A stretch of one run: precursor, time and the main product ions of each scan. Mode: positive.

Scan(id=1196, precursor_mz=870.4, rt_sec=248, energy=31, mz_values=np.array([812.1,831.4,718.3,520.4,803.9,832.4,719.3,853.6,855.9,811.1]), intensity_values=np.array([100.0,75.2,58.7,45.7,43.8,42.8,29.2,26.1,23.8,23.1]))

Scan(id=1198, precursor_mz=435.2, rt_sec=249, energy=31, mz_values=np.array([423.6,418.0,425.1,251.6]), intensity_values=np.array([100.0,1.3,1.3,1.2]))

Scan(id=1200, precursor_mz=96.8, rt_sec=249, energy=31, mz_values=np.array([69.2,55.1,97.2,79.2,68.2]), intensity_values=np.array([100.0,45.9,17.1,15.1,13.8]))

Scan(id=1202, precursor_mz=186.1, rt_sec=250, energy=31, mz_values=np.array([110.1,167.0,168.1,169.1,157.1,153.9,139.1,126.1,140.1,111.1]), intensity_values=np.array([100.0,83.1,41.4,33.6,14.6,12.4,11.9,11.6,11.0,6.8]))

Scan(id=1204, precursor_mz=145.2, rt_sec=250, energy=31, mz_values=np.array([85.1,127.0,86.2,103.1,99.1]), intensity_values=np.array([100.0,55.5,6.3,4.7,4.2]))

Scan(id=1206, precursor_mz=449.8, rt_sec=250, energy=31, mz_values=np.array([438.3,432.6,320.4,251.7,273.5,349.9,221.2]), intensity_values=np.array([100.0,1.5,1.4,1.2,1.1,1.1,1.0]))

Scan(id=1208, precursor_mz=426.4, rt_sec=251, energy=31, mz_values=np.array([380.3,381.3,382.3,324.2,365.3,383.4,306.3,352.3,309.2,325.2]), intensity_values=np.array([100.0,24.5,14.0,10.0,4.0,3.3,2.9,2.1,1.9,1.8]))

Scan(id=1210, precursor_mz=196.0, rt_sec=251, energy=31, mz_values=np.array([164.0,134.1,177.1,178.0,135.1,154.0,137.1,179.1,151.1,181.6]), intensity_values=np.array([100.0,7.3,7.2,7.1,4.1,3.5,3.2,2.8,2.7,2.1]))

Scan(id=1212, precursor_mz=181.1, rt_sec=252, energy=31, mz_values=np.array([134.1,133.1,149.0,135.1,163.1,132.3,162.0,138.1,160.9,136.1]), intensity_values=np.array([100.0,61.4,23.6,21.7,6.3,4.8,4.6,2.5,2.0,1.6]))

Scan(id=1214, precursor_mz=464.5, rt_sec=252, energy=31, mz_values=np.array([453.0,335.1,305.8,251.7,349.8,447.2,221.1,273.6,229.6,295.6]), intensity_values=np.array([100.0,1.6,1.4,1.3,1.3,1.3,1.2,1.2,1.1,1.0]))

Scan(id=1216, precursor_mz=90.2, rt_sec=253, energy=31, mz_values=np.array([72.0,62.1,73.1,61.2,90.2,59.2]), intensity_values=np.array([100.0,16.7,4.5,4.1,2.8,1.2]))

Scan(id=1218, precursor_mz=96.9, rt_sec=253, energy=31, mz_values=np.array([69.2,79.2,55.2,67.2]), intensity_values=np.array([100.0,54.2,31.1,6.4]))

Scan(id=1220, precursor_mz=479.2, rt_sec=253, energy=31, mz_values=np.array([467.7,349.9,305.8,320.5,273.5,251.6,295.5,314.9,335.1,317.5]), intensity_values=np.array([100.0,2.2,1.7,1.7,1.6,1.6,1.3,1.3,1.3,1.3]))

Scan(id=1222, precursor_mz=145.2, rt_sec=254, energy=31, mz_values=np.array([85.1,127.0,86.1,99.2,103.1,101.0]), intensity_values=np.array([100.0,50.2,6.3,4.2,4.1,1.2]))

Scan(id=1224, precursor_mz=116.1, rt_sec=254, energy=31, mz_values=np.array([70.1,84.1,97.1,83.2,87.1,98.2,88.1,85.0,116.2]), intensity_values=np.array([100.0,23.9,2.8,2.0,1.8,1.6,1.5,1.5,1.4]))

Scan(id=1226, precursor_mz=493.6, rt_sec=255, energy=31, mz_values=np.array([482.3,251.6,483.2,320.5,349.8,221.1,335.1,305.9,273.5,295.5]), intensity_values=np.array([100.0,2.9,2.8,2.4,2.3,2.3,2.2,2.1,2.1,2.0]))

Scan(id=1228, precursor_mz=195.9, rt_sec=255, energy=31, mz_values=np.array([164.0,163.2,178.1,177.1,154.1,151.1,137.1,134.3,167.1,149.1]), intensity_values=np.array([100.0,24.7,13.7,10.9,7.7,7.6,6.0,5.9,4.5,4.2]))

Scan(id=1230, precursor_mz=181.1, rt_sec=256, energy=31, mz_values=np.array([134.1,133.1,135.1,149.0,163.0,162.0,161.0,138.2,136.2,164.1]), intensity_values=np.array([100.0,58.5,24.5,23.9,5.7,3.9,2.5,1.7,1.7,1.5]))

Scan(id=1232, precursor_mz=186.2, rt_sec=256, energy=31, mz_values=np.array([110.1,167.1,168.1,169.0,149.2,157.1,126.1,153.9,139.1,153.0]), intensity_values=np.array([100.0,76.0,34.9,33.9,15.1,14.6,14.1,14.0,13.1,10.9]))

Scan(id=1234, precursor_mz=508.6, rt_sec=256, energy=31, mz_values=np.array([497.0,273.7,349.8,335.2,251.6,320.5,305.8,291.2,229.6,379.1]), intensity_values=np.array([100.0,3.7,3.6,3.0,2.6,2.6,2.5,2.2,2.1,2.1]))

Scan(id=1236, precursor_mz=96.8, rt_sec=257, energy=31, mz_values=np.array([69.2,55.1,97.0,79.1,54.4,82.2,68.2]), intensity_values=np.array([100.0,57.8,32.6,17.1,9.1,4.7,4.5]))

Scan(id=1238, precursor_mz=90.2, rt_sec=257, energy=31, mz_values=np.array([72.1,62.1,73.2,61.1,58.2,59.2]), intensity_values=np.array([100.0,24.0,6.8,1.6,1.5,1.1]))

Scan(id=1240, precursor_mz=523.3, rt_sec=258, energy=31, mz_values=np.array([511.7,335.2,320.5,273.5,349.8,305.9,502.8,229.6,295.4,251.5]), intensity_values=np.array([100.0,4.7,4.6,4.2,3.6,3.5,3.2,3.1,3.0,2.9]))

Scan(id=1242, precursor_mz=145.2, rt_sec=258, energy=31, mz_values=np.array([85.1,127.1,86.2,103.1,99.2]), intensity_values=np.array([100.0,48.4,6.6,4.0,3.4]))

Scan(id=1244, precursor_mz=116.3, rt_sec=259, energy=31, mz_values=np.array([70.1,84.1,85.1,57.2,71.1,88.2,98.1,116.1,99.0]), intensity_values=np.array([100.0,23.3,7.0,4.1,2.8,1.9,1.7,1.4,1.0]))

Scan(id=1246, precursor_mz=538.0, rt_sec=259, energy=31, mz_values=np.array([526.4,320.5,305.9,349.8,502.7,295.7,335.3,221.1,251.5,273.5]), intensity_values=np.array([100.0,6.5,5.4,5.3,5.1,4.8,4.7,4.0,3.9,3.8]))

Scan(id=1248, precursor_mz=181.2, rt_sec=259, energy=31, mz_values=np.array([135.1,134.2,163.1,133.2,149.0,107.2,145.1,95.1,139.1,121.1]), intensity_values=np.array([100.0,92.0,68.4,53.1,22.0,14.5,14.5,11.4,10.8,10.1]))

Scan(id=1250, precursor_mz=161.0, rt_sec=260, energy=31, mz_values=np.array([87.2,129.1,118.1,143.1]), intensity_values=np.array([100.0,2.9,1.1,1.0]))

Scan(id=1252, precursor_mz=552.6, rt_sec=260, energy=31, mz_values=np.array([541.0,251.7,221.1,532.1,320.4,349.7,335.1,364.3,517.3,229.6]), intensity_values=np.array([100.0,7.5,7.3,7.1,6.9,6.6,6.5,6.1,5.6,5.5]))

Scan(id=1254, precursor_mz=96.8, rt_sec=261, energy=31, mz_values=np.array([69.2,55.3,79.2,68.0,67.2,82.2]), intensity_values=np.array([100.0,85.2,49.9,14.0,5.1,4.3]))

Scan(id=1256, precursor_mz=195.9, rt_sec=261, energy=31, mz_values=np.array([164.1,163.3,178.1,177.1,154.1,151.2,179.1,137.1,167.1,149.0]), intensity_values=np.array([100.0,17.6,12.6,8.7,8.0,4.4,3.6,3.6,3.2,2.9]))

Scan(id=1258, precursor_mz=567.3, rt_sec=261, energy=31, mz_values=np.array([555.7,251.6,273.5,546.7,335.1,305.8,320.5,364.4,532.1,379.0]), intensity_values=np.array([100.0,8.1,8.1,8.0,7.9,7.8,7.6,6.8,6.6,6.6]))

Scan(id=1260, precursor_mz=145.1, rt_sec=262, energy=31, mz_values=np.array([85.1,127.0,86.1,103.1,99.2,101.0]), intensity_values=np.array([100.0,51.7,7.0,5.0,3.8,1.0]))

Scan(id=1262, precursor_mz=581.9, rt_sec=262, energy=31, mz_values=np.array([570.4,221.2,546.7,251.6,349.8,229.7,273.6,305.8,561.4,335.2]), intensity_values=np.array([100.0,15.3,14.1,12.5,11.3,11.0,10.8,10.4,10.3,10.2]))

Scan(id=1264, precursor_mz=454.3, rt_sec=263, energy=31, mz_values=np.array([408.3,410.3,364.3,363.3,409.3,411.3,319.3,352.3,365.3,392.3]), intensity_values=np.array([100.0,93.0,48.2,30.6,25.4,21.6,19.7,12.0,11.0,5.6]))

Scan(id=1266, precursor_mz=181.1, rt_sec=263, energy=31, mz_values=np.array([134.2,133.2,135.1,149.0,163.0,132.3,162.0,138.1,161.0,136.1]), intensity_values=np.array([100.0,61.6,23.6,22.8,6.8,4.9,4.3,2.0,1.9,1.6]))

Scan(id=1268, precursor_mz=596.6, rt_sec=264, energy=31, mz_values=np.array([585.1,561.4,576.2,221.2,273.9,295.6,335.2,251.5,291.3,320.4]), intensity_values=np.array([100.0,16.8,14.9,12.4,12.2,11.7,11.4,11.2,10.4,10.1]))

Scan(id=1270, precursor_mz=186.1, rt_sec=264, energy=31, mz_values=np.array([110.1,167.1,169.1,168.1,157.1,139.1,126.1,153.1,154.0,140.1]), intensity_values=np.array([100.0,77.3,41.8,37.1,15.6,15.4,15.1,13.1,11.2,10.4]))

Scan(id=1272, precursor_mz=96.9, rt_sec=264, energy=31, mz_values=np.array([69.1,55.2,79.2,97.2,68.2,67.3]), intensity_values=np.array([100.0,98.0,29.3,17.3,12.5,6.7]))

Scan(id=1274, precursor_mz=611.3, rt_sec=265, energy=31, mz_values=np.array([599.7,221.2,273.7,251.6,320.5,335.1,349.9,591.1,229.5,575.9]), intensity_values=np.array([100.0,19.9,15.4,14.4,13.6,13.0,12.9,11.4,11.3,10.7]))

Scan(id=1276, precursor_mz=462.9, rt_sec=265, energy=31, mz_values=np.array([450.0,454.2,445.0,285.5,300.2,444.4,339.7,314.9,221.1,361.8]), intensity_values=np.array([100.0,60.9,51.3,32.2,27.2,25.2,25.0,23.3,22.9,22.6]))

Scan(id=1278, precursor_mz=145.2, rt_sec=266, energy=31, mz_values=np.array([85.1,127.0,86.1,103.2,99.2,101.1]), intensity_values=np.array([100.0,49.2,6.1,5.0,3.0,1.1]))

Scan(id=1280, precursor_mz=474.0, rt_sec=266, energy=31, mz_values=np.array([461.0,455.3,454.4,300.2,314.9,285.5,221.2,361.6,339.6,372.8]), intensity_values=np.array([100.0,58.7,49.7,32.0,28.7,27.8,27.5,25.5,24.7,24.5]))

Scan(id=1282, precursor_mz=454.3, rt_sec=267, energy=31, mz_values=np.array([408.3,410.3,364.3,363.3,409.3,411.3,319.3,352.2,365.3,392.3]), intensity_values=np.array([100.0,91.3,43.9,31.7,25.5,22.4,20.1,11.2,10.8,5.6]))

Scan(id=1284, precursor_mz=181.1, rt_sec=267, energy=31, mz_values=np.array([134.1,133.2,135.1,149.0,163.0,162.1,132.2,161.1,136.2,138.2]), intensity_values=np.array([100.0,58.5,23.3,21.8,5.7,4.4,3.9,2.2,1.9,1.8]))

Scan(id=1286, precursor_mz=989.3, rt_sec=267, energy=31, mz_values=np.array([963.7,956.2,905.2,817.4,958.0,919.6,955.5,965.5,904.6,818.4]), intensity_values=np.array([100.0,36.7,21.3,18.4,15.9,8.8,7.7,6.4,5.2,4.4]))

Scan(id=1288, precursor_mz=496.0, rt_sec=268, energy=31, mz_values=np.array([483.1,300.3,314.8,328.8,372.6,317.7,339.8,285.6,221.2,350.6]), intensity_values=np.array([100.0,48.4,39.7,39.0,38.9,36.5,35.4,34.9,34.8,34.5]))

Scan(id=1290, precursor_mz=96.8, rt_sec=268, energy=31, mz_values=np.array([55.1,69.2,79.2,68.3,97.0,67.2]), intensity_values=np.array([100.0,82.3,32.7,18.7,5.2,2.1]))

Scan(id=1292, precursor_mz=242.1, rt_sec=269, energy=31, mz_values=np.array([225.2,209.1]), intensity_values=np.array([100.0,1.1]))

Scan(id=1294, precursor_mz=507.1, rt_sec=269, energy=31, mz_values=np.array([494.2,285.4,300.2,317.7,328.7,221.2,306.1,271.0,361.8,314.8]), intensity_values=np.array([100.0,95.2,86.1,79.7,73.2,71.6,69.1,68.2,66.6,65.4]))

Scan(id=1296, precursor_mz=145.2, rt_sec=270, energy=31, mz_values=np.array([85.1,127.1,86.2,103.1,99.1,101.0]), intensity_values=np.array([100.0,53.0,6.1,5.2,3.9,1.4]))

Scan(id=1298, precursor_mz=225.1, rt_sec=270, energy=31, mz_values=np.array([133.2,207.1,161.2,174.1,165.1,134.2,119.2,208.1,189.1,162.3]), intensity_values=np.array([100.0,54.6,42.8,19.6,10.4,9.3,7.1,6.4,5.4,5.1]))

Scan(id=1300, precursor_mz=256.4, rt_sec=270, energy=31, mz_values=np.array([239.1,238.2,237.1,211.1,199.2,227.0,224.1,225.1,210.1,228.3]), intensity_values=np.array([100.0,93.8,58.4,56.4,48.4,47.3,35.3,33.4,32.7,30.1]))

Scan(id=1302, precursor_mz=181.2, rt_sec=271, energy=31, mz_values=np.array([134.1,133.2,135.1,149.0,163.1,162.0,136.1,132.1,138.2,160.9]), intensity_values=np.array([100.0,61.5,30.6,5.5,4.2,3.8,3.2,2.7,2.5,2.0]))

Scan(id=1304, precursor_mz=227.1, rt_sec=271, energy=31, mz_values=np.array([134.1,133.2,209.1,208.1,162.1,161.2,175.2,174.1,166.1,190.1]), intensity_values=np.array([100.0,85.9,85.0,77.5,47.4,28.8,28.1,13.3,10.8,6.7]))

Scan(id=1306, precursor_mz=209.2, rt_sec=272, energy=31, mz_values=np.array([134.1,135.1,133.2,136.1]), intensity_values=np.array([100.0,26.4,13.1,1.1]))

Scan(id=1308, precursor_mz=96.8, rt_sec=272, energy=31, mz_values=np.array([55.1,69.1,68.1,79.2]), intensity_values=np.array([100.0,78.9,67.2,59.3]))

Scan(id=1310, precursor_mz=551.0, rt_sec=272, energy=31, mz_values=np.array([221.2,344.0,361.7,285.7,300.3,372.6,314.9,265.1,329.5,243.2]), intensity_values=np.array([100.0,96.0,89.7,85.3,84.0,81.0,80.7,76.6,70.3,70.1]))

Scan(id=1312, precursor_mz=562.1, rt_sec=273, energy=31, mz_values=np.array([549.2,350.3,295.7,315.0,270.8,221.1,305.7,339.8,383.6,354.9]), intensity_values=np.array([100.0,93.7,93.6,75.8,74.4,68.5,66.5,65.4,63.6,59.9]))

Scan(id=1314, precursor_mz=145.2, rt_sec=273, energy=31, mz_values=np.array([85.1,127.1,86.2,103.2,99.1,101.0]), intensity_values=np.array([100.0,51.6,6.0,4.5,3.4,1.5]))

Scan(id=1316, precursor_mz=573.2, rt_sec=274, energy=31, mz_values=np.array([221.1,350.5,317.7,300.3,553.4,305.9,339.7,329.6,364.4,314.9]), intensity_values=np.array([100.0,97.1,92.5,88.2,83.3,80.9,78.1,76.3,75.8,72.5]))

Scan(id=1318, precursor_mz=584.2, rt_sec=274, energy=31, mz_values=np.array([221.1,344.1,300.3,317.6,361.8,251.6,295.6,388.0,335.2,273.5]), intensity_values=np.array([100.0,99.5,97.2,96.4,88.5,87.1,87.1,82.8,81.1,80.0]))

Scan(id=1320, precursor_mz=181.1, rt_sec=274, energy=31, mz_values=np.array([134.1,133.1,149.0,135.1,163.1,162.0,132.1,161.0,138.1,164.2]), intensity_values=np.array([100.0,62.5,24.0,21.4,6.0,4.7,3.4,2.2,2.1,1.6]))

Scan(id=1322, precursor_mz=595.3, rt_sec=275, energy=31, mz_values=np.array([335.1,344.0,349.9,320.5,251.5,339.6,285.6,317.5,305.8,291.2]), intensity_values=np.array([100.0,99.0,95.5,86.0,81.0,80.2,79.5,78.9,70.0,69.8]))

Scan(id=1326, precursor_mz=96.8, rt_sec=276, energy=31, mz_values=np.array([69.0,55.1,79.1,97.0]), intensity_values=np.array([100.0,60.0,12.0,5.0]))

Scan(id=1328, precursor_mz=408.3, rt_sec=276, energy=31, mz_values=np.array([362.3,306.2,173.1,363.3,288.2,316.2,334.2,253.2,345.2,307.3]), intensity_values=np.array([100.0,41.5,27.0,21.6,14.6,14.3,10.8,9.0,8.4,8.2]))

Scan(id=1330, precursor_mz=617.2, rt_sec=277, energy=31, mz_values=np.array([221.2,344.0,601.6,335.2,273.6,295.6,320.6,329.0,305.9,314.8]), intensity_values=np.array([100.0,93.8,87.4,73.8,71.6,68.9,64.0,63.4,61.1,60.4]))

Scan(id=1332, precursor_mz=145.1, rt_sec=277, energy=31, mz_values=np.array([85.1,127.0,86.2,103.1,99.1,101.0]), intensity_values=np.array([100.0,51.7,6.3,5.1,4.2,1.4]))

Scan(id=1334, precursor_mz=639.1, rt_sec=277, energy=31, mz_values=np.array([339.6,305.9,295.6,221.1,329.1,344.0,273.7,335.1,320.7,388.0]), intensity_values=np.array([100.0,87.9,87.6,86.0,85.3,83.8,78.1,73.2,71.0,70.9]))

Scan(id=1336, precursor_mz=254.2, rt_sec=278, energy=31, mz_values=np.array([237.1,235.2,225.2,219.1]), intensity_values=np.array([100.0,2.5,1.1,1.1]))

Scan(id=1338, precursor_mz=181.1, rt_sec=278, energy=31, mz_values=np.array([134.1,133.1,135.1,149.0,163.0,132.2,162.0,161.0,136.1,138.1]), intensity_values=np.array([100.0,67.2,25.4,19.5,10.4,4.8,4.5,2.6,1.9,1.8]))

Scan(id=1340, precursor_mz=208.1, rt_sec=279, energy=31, mz_values=np.array([189.1,191.1,179.0,190.1,175.1,180.1,181.2,176.0,167.1,139.2]), intensity_values=np.array([100.0,81.8,79.7,78.2,53.7,36.1,36.0,35.4,35.3,34.0]))

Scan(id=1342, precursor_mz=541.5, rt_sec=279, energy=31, mz_values=np.array([372.5,361.5,416.3,398.8,328.6,354.6,339.9,383.7,516.8,525.7]), intensity_values=np.array([100.0,67.4,57.6,56.6,54.0,53.7,49.2,47.2,45.0,44.1]))

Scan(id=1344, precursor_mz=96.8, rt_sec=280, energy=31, mz_values=np.array([69.1,55.2,79.2,67.2,70.1]), intensity_values=np.array([100.0,95.6,51.5,27.1,2.9]))

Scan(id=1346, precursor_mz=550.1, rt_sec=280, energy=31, mz_values=np.array([372.5,350.7,416.3,339.6,361.7,354.5,300.2,317.6,383.8,380.9]), intensity_values=np.array([100.0,56.3,56.1,53.8,52.5,52.3,50.3,48.0,44.2,39.7]))

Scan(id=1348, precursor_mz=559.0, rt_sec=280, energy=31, mz_values=np.array([328.7,372.5,339.7,361.7,317.6,354.7,350.1,416.2,383.7,295.6]), intensity_values=np.array([100.0,97.0,85.3,82.7,71.0,65.3,64.4,64.0,59.8,55.7]))

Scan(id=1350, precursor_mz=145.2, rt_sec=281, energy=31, mz_values=np.array([85.1,127.0,86.1,103.1,99.1,101.1]), intensity_values=np.array([100.0,55.7,5.6,4.8,4.7,1.6]))

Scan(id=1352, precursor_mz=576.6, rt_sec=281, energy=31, mz_values=np.array([339.7,317.7,398.7,328.4,372.5,361.5,329.3,383.5,389.8,350.7]), intensity_values=np.array([100.0,91.2,81.6,77.0,64.9,59.9,57.9,53.9,53.9,49.5]))

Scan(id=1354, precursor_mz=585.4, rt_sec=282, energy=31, mz_values=np.array([372.4,569.7,361.6,350.7,339.7,328.6,398.7,295.6,354.8,387.8]), intensity_values=np.array([100.0,78.7,75.2,69.9,68.4,66.6,60.4,53.1,49.7,49.5]))

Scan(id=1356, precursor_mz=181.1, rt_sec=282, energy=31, mz_values=np.array([134.1,133.2,135.2,149.0,163.1,132.3,162.0,161.0,136.2,138.2]), intensity_values=np.array([100.0,58.4,23.6,16.3,5.8,4.6,4.4,2.2,1.8,1.5]))

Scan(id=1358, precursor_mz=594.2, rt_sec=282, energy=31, mz_values=np.array([339.8,328.6,394.7,383.9,361.8,416.4,365.9,354.8,398.8,329.5]), intensity_values=np.array([100.0,88.8,85.8,77.2,73.7,71.1,70.5,68.4,67.3,60.6]))

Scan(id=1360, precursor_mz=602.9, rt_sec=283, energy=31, mz_values=np.array([361.7,221.0,372.4,344.2,328.5,339.6,306.7,398.6,300.2,295.7]), intensity_values=np.array([100.0,76.3,73.8,68.6,66.5,62.9,59.9,57.8,57.6,56.5]))

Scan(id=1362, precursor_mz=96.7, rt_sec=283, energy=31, mz_values=np.array([69.2,55.2,68.5,79.1,56.4,67.1,51.1]), intensity_values=np.array([100.0,41.3,24.5,19.1,7.2,3.5,2.8]))

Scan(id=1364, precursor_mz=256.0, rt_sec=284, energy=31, mz_values=np.array([239.2]), intensity_values=np.array([100.0]))

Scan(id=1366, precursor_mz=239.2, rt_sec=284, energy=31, mz_values=np.array([147.1,175.1,133.1,221.1,176.2,148.2,188.1,222.1,134.2,179.1]), intensity_values=np.array([100.0,88.1,21.6,18.9,17.8,15.4,5.6,4.4,4.3,2.6]))

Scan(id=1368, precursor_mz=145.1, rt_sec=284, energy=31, mz_values=np.array([85.1,127.0,86.1,103.1,99.1,101.0,113.1]), intensity_values=np.array([100.0,54.5,6.0,5.4,4.5,1.8,1.5]))

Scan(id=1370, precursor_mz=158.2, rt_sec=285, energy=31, mz_values=np.array([102.1,116.1,103.2,158.3,57.2,74.2]), intensity_values=np.array([100.0,5.7,5.2,2.9,2.8,1.1]))

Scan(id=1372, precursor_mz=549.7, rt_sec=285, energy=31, mz_values=np.array([398.7,415.9,381.2,363.6,372.5,389.7,401.4,328.4,346.0,536.6]), intensity_values=np.array([100.0,91.5,73.8,73.3,67.9,61.2,53.3,51.1,51.0,47.5]))

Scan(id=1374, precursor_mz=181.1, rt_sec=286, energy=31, mz_values=np.array([134.1,133.2,135.2,149.0,163.1,132.2,162.0,160.9,164.1,136.3]), intensity_values=np.array([100.0,63.1,20.6,16.4,6.1,4.9,4.6,2.8,1.3,1.2]))

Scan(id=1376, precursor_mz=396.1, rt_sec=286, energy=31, mz_values=np.array([153.2,377.1,350.2,379.2,265.0,351.1,212.1,378.3,367.3,365.2]), intensity_values=np.array([100.0,68.7,61.0,55.7,48.7,47.7,36.7,36.3,30.8,29.0]))

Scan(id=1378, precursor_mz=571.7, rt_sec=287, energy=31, mz_values=np.array([398.4,372.1,363.2,424.9,434.0,389.6,354.7,381.0,558.4,401.2]), intensity_values=np.array([100.0,95.4,83.3,62.1,58.0,56.9,53.1,52.5,51.9,48.8]))

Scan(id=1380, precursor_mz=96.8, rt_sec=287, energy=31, mz_values=np.array([55.1,69.2,79.2,68.2,56.0]), intensity_values=np.array([100.0,97.8,36.4,13.8,8.2]))

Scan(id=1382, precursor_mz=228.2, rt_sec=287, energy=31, mz_values=np.array([193.2,211.1,175.2,210.2,209.2,97.2,212.1,95.2,109.2,151.3]), intensity_values=np.array([100.0,77.9,57.2,44.8,23.1,4.0,4.0,3.9,3.9,3.8]))

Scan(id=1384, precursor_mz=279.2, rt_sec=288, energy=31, mz_values=np.array([201.0,202.1,279.1,219.2,221.2,204.8,261.2]), intensity_values=np.array([100.0,11.1,8.4,3.5,2.7,2.3,1.6]))

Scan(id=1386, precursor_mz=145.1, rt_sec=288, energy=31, mz_values=np.array([85.1,127.0,86.2,103.1,99.1,101.0]), intensity_values=np.array([100.0,53.7,6.0,4.6,3.9,1.7]))

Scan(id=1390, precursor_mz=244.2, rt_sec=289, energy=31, mz_values=np.array([226.2,227.2]), intensity_values=np.array([100.0,1.6]))

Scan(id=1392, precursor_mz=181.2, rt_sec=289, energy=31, mz_values=np.array([134.2,133.2,135.1,149.0,163.1,132.3,162.1,161.1,136.1,164.2]), intensity_values=np.array([100.0,63.6,25.5,20.8,6.9,4.7,4.5,2.6,2.0,1.8]))

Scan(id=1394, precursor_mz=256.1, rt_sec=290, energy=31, mz_values=np.array([239.0,127.0,183.0,237.1,223.0,221.2,88.1,227.0,209.1,212.9]), intensity_values=np.array([100.0,13.6,9.7,6.8,6.8,2.6,1.9,1.9,1.8,1.8]))

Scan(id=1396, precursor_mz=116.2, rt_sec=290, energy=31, mz_values=np.array([70.1,84.1,88.1,97.0,116.2,71.1]), intensity_values=np.array([100.0,20.1,2.3,1.6,1.1,1.0]))

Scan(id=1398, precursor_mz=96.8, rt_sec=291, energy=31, mz_values=np.array([69.2,55.2,97.1,79.1,67.2]), intensity_values=np.array([100.0,94.4,25.7,23.9,11.7]))

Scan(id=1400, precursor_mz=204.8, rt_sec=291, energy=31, mz_values=np.array([186.1,187.1,161.0,173.0,60.1,172.0,170.0,178.9,169.1,177.1]), intensity_values=np.array([100.0,97.3,62.4,24.4,19.8,18.7,18.1,14.7,13.0,11.2]))

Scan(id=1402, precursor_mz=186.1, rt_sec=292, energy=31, mz_values=np.array([167.1,110.1,168.1,169.0,149.1,139.1,153.1,126.2,157.2,154.0]), intensity_values=np.array([100.0,67.6,28.1,21.5,18.7,15.2,13.3,10.2,9.6,8.5]))

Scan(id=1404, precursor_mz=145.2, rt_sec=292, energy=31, mz_values=np.array([85.1,127.1,86.1,103.1,99.2,101.1]), intensity_values=np.array([100.0,56.3,6.4,4.8,4.2,1.6]))

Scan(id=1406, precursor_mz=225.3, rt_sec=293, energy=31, mz_values=np.array([100.1,143.2,101.2,83.2,207.2,133.2,197.0,181.0]), intensity_values=np.array([100.0,7.8,4.7,2.9,2.0,2.0,2.0,1.0]))

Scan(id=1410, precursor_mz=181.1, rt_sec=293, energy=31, mz_values=np.array([134.1,133.2,135.1,149.1,163.1,162.0,132.2,161.0,164.1,138.2]), intensity_values=np.array([100.0,66.5,21.7,10.0,7.0,4.5,4.4,2.4,1.4,1.2]))

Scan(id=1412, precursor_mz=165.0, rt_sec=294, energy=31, mz_values=np.array([133.0,132.1,134.0,118.0,147.1,150.9]), intensity_values=np.array([100.0,11.3,4.4,1.7,1.4,1.2]))

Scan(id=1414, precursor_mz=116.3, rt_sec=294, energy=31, mz_values=np.array([70.1,84.1,71.2,85.1,88.1,98.2,116.2]), intensity_values=np.array([100.0,22.6,2.1,2.1,1.5,1.4,1.1]))

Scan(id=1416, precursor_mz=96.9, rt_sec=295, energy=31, mz_values=np.array([69.2,55.2,79.2,67.1,97.3]), intensity_values=np.array([100.0,66.2,36.8,3.6,3.2]))

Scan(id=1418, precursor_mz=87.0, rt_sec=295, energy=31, mz_values=np.array([69.1,55.2,57.2,59.1]), intensity_values=np.array([100.0,8.4,2.0,2.0]))

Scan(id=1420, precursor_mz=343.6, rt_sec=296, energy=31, mz_values=np.array([325.2,326.3,311.1,327.2,324.6,199.1,297.2,298.2,328.3,313.1]), intensity_values=np.array([100.0,47.2,24.5,21.7,17.6,15.9,11.8,11.4,11.2,10.8]))

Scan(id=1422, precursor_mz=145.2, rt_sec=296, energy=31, mz_values=np.array([85.1,127.1,103.2,86.1,99.1]), intensity_values=np.array([100.0,55.1,6.2,5.5,4.9]))

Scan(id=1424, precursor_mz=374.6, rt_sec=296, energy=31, mz_values=np.array([342.0,359.7,327.4,356.4,355.3,357.2,328.4,343.0,358.2,326.7]), intensity_values=np.array([100.0,43.6,13.9,7.6,6.9,6.0,5.8,5.8,3.6,2.6]))

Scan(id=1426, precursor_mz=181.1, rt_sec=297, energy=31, mz_values=np.array([134.2,133.1,135.1,163.1,149.1,132.3,162.0,160.9,136.2,116.2]), intensity_values=np.array([100.0,60.9,22.7,7.4,6.2,5.8,5.3,2.4,1.8,1.5]))

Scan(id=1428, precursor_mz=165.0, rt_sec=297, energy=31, mz_values=np.array([133.1,132.0,134.1,118.0,147.1]), intensity_values=np.array([100.0,7.0,2.0,1.0,1.0]))

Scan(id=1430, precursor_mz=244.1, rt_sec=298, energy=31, mz_values=np.array([226.1,227.1,225.1,199.0,198.1,211.1,215.0,197.0,201.0,213.0]), intensity_values=np.array([100.0,79.3,39.1,30.4,25.3,20.9,16.2,15.2,15.1,13.7]))

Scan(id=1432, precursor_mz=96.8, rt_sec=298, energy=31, mz_values=np.array([69.2,55.1,79.2,68.1,96.9,82.3]), intensity_values=np.array([100.0,50.1,34.7,17.3,11.3,10.7]))

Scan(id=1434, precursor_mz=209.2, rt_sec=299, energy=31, mz_values=np.array([194.1,209.2,195.1,125.2,167.1,107.1,127.1,191.1]), intensity_values=np.array([100.0,63.1,13.2,2.2,1.7,1.3,1.2,1.1]))

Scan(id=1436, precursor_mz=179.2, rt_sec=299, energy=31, mz_values=np.array([109.1,95.1,123.0,119.2,161.2,81.1,105.2,135.1,133.2,121.2]), intensity_values=np.array([100.0,66.9,36.2,33.3,31.1,20.2,17.6,16.4,13.5,11.0]))

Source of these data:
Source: Rattus norvegicus
MS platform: Thermo Q Exactive Orbitrap
Sample: method: positive mode, reversed phase C18-PFP; material: brain tissue; chromatography: Reversed phase; ACE Excel 2 C18-PFP (100 x 2.1mm, 2um)
Dataset: Cocaine administration and withdrawal
Repository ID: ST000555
